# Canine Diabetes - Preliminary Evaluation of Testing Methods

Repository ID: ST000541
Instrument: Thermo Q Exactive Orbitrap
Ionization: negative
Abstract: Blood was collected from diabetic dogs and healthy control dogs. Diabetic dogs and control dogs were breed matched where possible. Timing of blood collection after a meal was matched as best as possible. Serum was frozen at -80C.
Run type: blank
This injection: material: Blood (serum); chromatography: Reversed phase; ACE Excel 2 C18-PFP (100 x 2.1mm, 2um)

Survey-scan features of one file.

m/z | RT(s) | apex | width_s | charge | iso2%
184.0059 | 46 | 4.5e4 | 3 | - | -
171.0096 | 46 | 3.1e4 | 2 | - | -
84.0087 | 46 | 1.1e5 | 12 | - | -
121.0122 | 46 | 3.2e4 | 1 | - | -
131.9986 | 46 | 2.6e5 | 4 | - | -
163.0055 | 46 | 1.1e5 | 2 | - | -
98.9665 | 46 | 6.1e4 | 5 | - | -
203.9831 | 46 | 1.3e5 | 3 | - | -
146.0459 | 46 | 1.2e5 | 2 | - | -
80.9164 | 46 | 1.1e5 | 4 | - | -
236.9685 | 46 | 3.6e4 | 2 | - | -
96.9694 | 47 | 2.4e5 | 2 | - | -
174.9418 | 47 | 7.4e4 | 5 | - | -
135.0299 | 47 | 5.8e4 | 2 | - | -
178.8783 | 47 | 4.5e4 | 3 | - | -
158.8924 | 47 | 1.0e5 | 6 | - | -
197.7353 | 47 | 3.5e4 | 2 | - | -
222.8857 | 47 | 1.1e5 | 6 | - | -
174.0884 | 47 | 6.7e4 | 1 | - | -
210.9720 | 47 | 4.7e4 | 3 | - | -
168.9489 | 47 | 4.4e4 | 7 | - | -
384.7181 | 47 | 3.7e4 | 2 | - | -
158.9200 | 47 | 3.6e4 | 2 | - | -
136.8774 | 47 | 3.4e4 | 2 | - | -
144.8696 | 47 | 2.0e5 | 5 | - | -
226.8875 | 47 | 1.3e5 | 4 | - | -
377.0854 | 47 | 9.8e4 | 3 | 1 | 43
266.8584 | 47 | 4.8e4 | 5 | - | -
208.8990 | 47 | 4.7e4 | 3 | - | -
330.7716 | 47 | 3.7e4 | 3 | - | -
336.7877 | 47 | 3.3e4 | 1 | - | -
262.8636 | 48 | 1.5e5 | 3 | - | -
118.9517 | 48 | 1.3e5 | 4 | - | -
76.9584 | 48 | 1.0e5 | 4 | - | -
198.8882 | 48 | 9.6e4 | 5 | - | -
278.8291 | 48 | 8.6e4 | 5 | - | -
214.8531 | 48 | 8.5e4 | 4 | - | -
318.8793 | 48 | 7.3e4 | 3 | - | -
148.8637 | 48 | 6.9e4 | 5 | - | -
338.8643 | 48 | 5.3e4 | 4 | - | -
270.8156 | 48 | 5.1e4 | 3 | - | -
288.8399 | 48 | 3.9e4 | 3 | - | -
120.9488 | 48 | 3.8e4 | 3 | - | -
340.8614 | 48 | 3.6e4 | 3 | - | -
216.8507 | 48 | 3.1e4 | 3 | - | -
96.9693 | 48 | 2.8e5 | 1 | - | -
74.9613 | 48 | 2.7e5 | 5 | - | -
206.9020 | 48 | 2.6e5 | 4 | - | -
264.8608 | 48 | 1.5e5 | 3 | - | -
316.8822 | 48 | 1.3e5 | 4 | - | -
284.8458 | 48 | 1.2e5 | 3 | - | -
132.9461 | 48 | 9.6e4 | 8 | - | -
262.7836 | 48 | 9.6e4 | 3 | - | -
214.9340 | 48 | 6.8e4 | 6 | - | -
264.7808 | 48 | 6.6e4 | 3 | - | -
272.8132 | 48 | 6.1e4 | 3 | - | -
260.7870 | 48 | 5.2e4 | 3 | - | -
166.9329 | 48 | 4.8e4 | 4 | - | -
220.7977 | 48 | 3.8e4 | 3 | - | -
160.9899 | 48 | 3.7e4 | 4 | - | -
138.9209 | 48 | 3.6e4 | 4 | - | -
392.8828 | 48 | 3.6e4 | 3 | - | -
218.8008 | 48 | 3.5e4 | 2 | - | -
138.8752 | 48 | 3.4e4 | 2 | - | -
266.8758 | 48 | 3.4e4 | 2 | - | -
212.8565 | 48 | 1.1e5 | 3 | - | -
228.8842 | 48 | 7.7e4 | 4 | - | -
280.9057 | 48 | 6.0e4 | 5 | - | -
280.8260 | 48 | 6.0e4 | 4 | - | -
92.0251 | 48 | 5.1e4 | 8 | - | -
230.9756 | 48 | 5.0e4 | 10 | - | -
170.9258 | 48 | 3.2e4 | 2 | - | -
154.9282 | 48 | 1.3e5 | 6 | - | -
168.9286 | 48 | 8.9e4 | 4 | - | -
126.9036 | 48 | 8.3e4 | 5 | - | -
128.9006 | 48 | 5.5e4 | 4 | - | -
142.9497 | 48 | 5.3e4 | 6 | - | -
212.8867 | 48 | 4.6e4 | 4 | - | -
332.8472 | 48 | 3.8e4 | 4 | - | -
424.9199 | 48 | 2.7e5 | 6 | - | -
157.0366 | 48 | 1.8e5 | 2 | - | -
128.9805 | 48 | 1.3e5 | 34 | - | -
536.8967 | 48 | 8.9e4 | 5 | - | -
370.9009 | 48 | 8.8e4 | 4 | - | -
224.8826 | 48 | 7.0e4 | 5 | - | -
246.9704 | 48 | 6.4e4 | 27 | - | -
274.8887 | 48 | 4.6e4 | 6 | - | -
130.9518 | 49 | 7.6e4 | 3 | - | -
184.9703 | 49 | 6.1e4 | 4 | - | -
446.9004 | 49 | 4.9e4 | 6 | - | -
358.9481 | 49 | 4.8e4 | 6 | - | -
195.8851 | 49 | 3.3e4 | 4 | - | -
89.0752 | 49 | 1.3e5 | 2 | - | -
88.8989 | 49 | 1.2e5 | 1 | - | -
172.9702 | 49 | 8.2e4 | 12 | - | -
211.9810 | 49 | 4.9e4 | 11 | - | -
186.8918 | 49 | 3.9e4 | 6 | - | -
198.0975 | 49 | 3.3e4 | 2 | - | -
213.8528 | 49 | 3.2e4 | 5 | - | -
202.9693 | 49 | 8.9e4 | 14 | - | -
138.9649 | 49 | 7.3e4 | 12 | - | -
142.9098 | 49 | 5.1e4 | 2 | - | -
188.9072 | 49 | 4.2e4 | 3 | - | -
88.9010 | 49 | 8.7e4 | 2 | - | -
340.9372 | 49 | 8.5e4 | 7 | - | -
254.9041 | 49 | 4.2e4 | 9 | - | -
134.9433 | 49 | 3.3e4 | 6 | - | -
84.9508 | 50 | 2.2e5 | 2 | - | -
100.9878 | 50 | 7.6e4 | 4 | - | -
210.9138 | 50 | 5.1e4 | 9 | - | -
96.0087 | 50 | 3.7e4 | 10 | - | -
140.9127 | 50 | 7.3e4 | 3 | - | -
149.0091 | 50 | 5.5e4 | 7 | - | -
111.9734 | 50 | 5.4e4 | 26 | - | -
530.8799 | 50 | 4.8e4 | 28 | - | -
320.8944 | 50 | 3.5e4 | 3 | - | -
185.0219 | 50 | 3.3e4 | 3 | - | -
122.9467 | 50 | 3.2e4 | 2 | - | -
252.9068 | 50 | 1.1e5 | 9 | - | -
194.9314 | 50 | 7.5e4 | 3 | - | -
152.9861 | 50 | 5.9e4 | 2 | - | -
172.8678 | 50 | 7.1e4 | 9 | - | -
105.0190 | 50 | 6.1e4 | 2 | - | -
128.8780 | 50 | 3.5e4 | 4 | - | -
209.8338 | 50 | 6.8e4 | 7 | - | -
127.9989 | 50 | 3.2e4 | 5 | - | -
131.0098 | 51 | 3.6e4 | 3 | - | -
170.8709 | 51 | 1.0e5 | 8 | - | -
230.8986 | 51 | 7.7e4 | 16 | - | -
180.8812 | 51 | 7.5e4 | 18 | - | -
290.8611 | 51 | 5.4e4 | 10 | - | -
136.9323 | 51 | 1.1e5 | 22 | - | -
126.8810 | 51 | 4.2e4 | 7 | - | -
138.9293 | 51 | 3.2e4 | 14 | - | -
88.9650 | 51 | 1.6e5 | 4 | - | -
208.9169 | 52 | 1.5e5 | 22 | - | -
214.8616 | 52 | 3.1e4 | 2 | - | -
435.0443 | 52 | 8.2e4 | 2 | 1 | 68
455.1021 | 52 | 6.8e4 | 2 | 1 | -
228.9026 | 52 | 4.1e4 | 6 | - | -
132.9674 | 52 | 3.4e4 | 2 | - | -
341.1086 | 52 | 2.3e5 | 2 | 1 | -
166.9243 | 52 | 1.7e5 | 22 | - | -
445.0730 | 52 | 8.7e4 | 2 | 1 | 30
489.0627 | 52 | 4.3e4 | 2 | - | -
161.8498 | 52 | 3.4e4 | 6 | - | -
232.9146 | 52 | 7.2e4 | 21 | - | -
115.0148 | 52 | 6.2e4 | 10 | - | -
439.0843 | 52 | 3.1e4 | 2 | - | -
178.8841 | 53 | 2.7e5 | 20 | - | -
99.0197 | 53 | 3.2e4 | 9 | - | -
343.9946 | 53 | 1.2e5 | 3 | - | -
91.0587 | 54 | 1.3e5 | 1 | - | -
133.9914 | 54 | 5.8e4 | 2 | - | -
345.0016 | 54 | 4.8e4 | 3 | - | -
180.8996 | 54 | 1.4e5 | 22 | - | -
257.8191 | 54 | 1.7e5 | 14 | - | -
89.0754 | 54 | 1.0e5 | 1 | - | -
169.0575 | 54 | 8.3e4 | 2 | - | -
210.9721 | 54 | 5.6e4 | 5 | - | -
255.8221 | 54 | 1.8e5 | 16 | - | -
191.0397 | 54 | 8.4e4 | 2 | - | -
171.0547 | 54 | 3.4e4 | 2 | - | -
193.0364 | 54 | 3.3e4 | 2 | - | -
88.9658 | 54 | 1.7e5 | 2 | - | -
201.0683 | 54 | 1.1e5 | 2 | - | -
221.9406 | 54 | 8.0e4 | 67 | - | -
259.8159 | 54 | 6.3e4 | 10 | - | -
231.9782 | 54 | 5.5e4 | 16 | - | -
245.0581 | 54 | 4.5e4 | 2 | - | -
232.9744 | 55 | 1.9e5 | 66 | 1 | -
149.0454 | 55 | 1.5e5 | 2 | - | -
182.8964 | 55 | 4.6e4 | 21 | - | -
136.9098 | 56 | 7.3e4 | 22 | - | -
208.9468 | 56 | 5.9e4 | 23 | - | -
236.9161 | 56 | 3.3e4 | 12 | - | -
89.0098 | 56 | 1.8e5 | 11 | - | -
88.8989 | 56 | 9.3e4 | 3 | - | -
89.0753 | 56 | 1.5e5 | 2 | - | -
88.9013 | 57 | 8.9e4 | 3 | - | -
118.0145 | 57 | 1.4e5 | 67 | - | -
97.0039 | 58 | 3.4e4 | 10 | - | -
89.0767 | 58 | 4.8e4 | 2 | - | -
92.9276 | 59 | 2.2e5 | 4 | - | -
100.9458 | 59 | 1.7e5 | 3 | - | -
238.9315 | 59 | 4.5e4 | 14 | - | -
215.0328 | 59 | 6.5e4 | 2 | - | -
102.0196 | 59 | 4.6e4 | 13 | - | -
89.0751 | 60 | 1.2e5 | 1 | - | -
135.9710 | 61 | 7.6e4 | 3 | - | -
157.9786 | 63 | 3.5e4 | 5 | - | -
98.9488 | 63 | 1.3e5 | 6 | - | -
115.0036 | 63 | 5.2e4 | 3 | - | -
100.9879 | 63 | 1.1e5 | 15 | - | -
268.9526 | 63 | 6.9e4 | 64 | - | -
244.9914 | 64 | 4.1e4 | 2 | - | -
144.0302 | 64 | 3.8e4 | 3 | - | -
146.0459 | 64 | 3.7e4 | 2 | - | -
84.9903 | 65 | 1.9e5 | 390 | - | -
298.8869 | 65 | 3.1e4 | 17 | - | -
